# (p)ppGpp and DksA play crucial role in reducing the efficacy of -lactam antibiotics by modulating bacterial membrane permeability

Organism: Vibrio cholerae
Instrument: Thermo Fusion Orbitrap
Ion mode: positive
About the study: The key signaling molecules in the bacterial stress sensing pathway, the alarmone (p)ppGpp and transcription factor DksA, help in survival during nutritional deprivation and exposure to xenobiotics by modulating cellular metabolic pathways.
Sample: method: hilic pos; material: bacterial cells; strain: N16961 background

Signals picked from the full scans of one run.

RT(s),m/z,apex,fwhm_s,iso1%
496,494.703,5.9e3,39,-
498,236.831,8.4e3,158,-
498,468.679,7.3e3,138,-
501,74.097,6.8e4,391,-
501,388.342,6.7e3,92,-
501,142.134,6.6e3,21,-
501,168.123,6.1e3,27,-
503,118.086,2.7e4,747,-
503,234.834,2.6e4,217,-
503,270.810,1.9e4,121,-
503,306.740,7.1e3,179,-
503,380.673,6.3e3,50,-
503,248.186,6.0e3,53,-
503,79.990,5.9e3,51,-
505,433.242,1.3e4,126,-
505,128.107,6.3e3,34,-
506,89.107,8.0e4,149,-
506,260.197,2.0e4,9,-
506,133.097,1.4e4,20,-
506,344.743,1.2e4,160,-
506,416.215,7.5e3,145,-
506,73.084,6.1e3,96,-
508,199.206,1.2e4,417,-
508,216.226,6.4e3,99,-
510,280.983,2.4e4,11,-
510,356.913,1.1e4,11,-
510,282.980,1.0e4,11,-
510,145.134,1.0e4,28,-
510,223.025,9.7e3,12,-
510,185.069,8.5e3,9,-
510,336.949,8.3e3,23,-
510,298.955,8.2e3,9,-
510,153.091,7.5e3,94,-
510,338.942,7.3e3,11,-
510,416.915,7.1e3,50,-
510,430.846,6.6e3,11,-
510,466.141,6.5e3,57,-
512,102.091,7.8e4,16,6
512,128.071,2.6e4,14,-
512,99.092,2.2e4,16,-
512,296.957,1.9e4,12,-
512,354.916,1.4e4,11,-
512,370.890,7.5e3,11,-
512,372.887,7.1e3,7,-
512,85.065,6.7e3,12,-
514,84.081,5.1e4,18,-
514,191.139,2.6e4,14,-
514,189.160,1.8e4,12,-
514,100.076,1.6e4,35,-
514,207.051,1.3e4,12,-
514,129.102,1.2e4,23,-
515,70.065,2.9e4,14,-
515,251.031,9.7e3,12,-
515,173.103,8.5e3,14,-
515,128.082,7.6e3,14,-
517,127.098,7.1e4,14,-
517,112.087,3.1e4,14,-
517,213.075,2.5e4,12,-
517,129.114,1.8e4,12,-
517,146.092,1.2e4,14,-
517,145.108,1.1e4,18,-
517,235.057,9.5e3,16,-
517,148.108,8.7e3,9,-
517,200.128,6.3e3,64,-
517,110.071,6.1e3,90,-
519,232.166,1.6e4,11,-
519,197.101,8.5e3,11,-
519,110.060,6.6e3,99,-
522,418.676,8.0e3,119,-
522,140.115,6.4e3,82,-
522,127.087,6.3e3,126,-
524,185.117,5.8e3,35,-
530,174.896,4.4e4,232,-
530,286.238,8.4e3,605,-
531,212.852,5.2e4,275,-
533,90.055,1.4e4,737,-
533,270.829,9.0e3,259,-
533,520.629,8.8e3,140,-
533,484.254,7.4e3,190,-
535,181.028,5.6e4,110,-
535,131.118,1.2e4,131,-
535,364.733,1.1e4,307,-
535,306.787,8.9e3,144,-
537,452.322,9.2e3,137,-
538,200.023,3.6e4,89,-
538,251.981,8.5e3,250,-
538,218.866,6.3e3,43,-
542,195.123,1.1e4,11,-
542,288.782,8.8e3,341,-
544,223.097,6.1e3,41,-
547,380.672,6.7e3,35,-
549,165.051,3.7e4,698,-
549,297.229,3.3e4,14,17
549,283.213,2.8e4,14,23
549,544.656,6.1e3,34,-
549,306.243,6.1e3,34,-
551,348.785,6.3e3,21,-
553,178.873,5.4e4,181,-
553,378.681,7.1e3,348,-
553,179.128,5.9e3,35,-
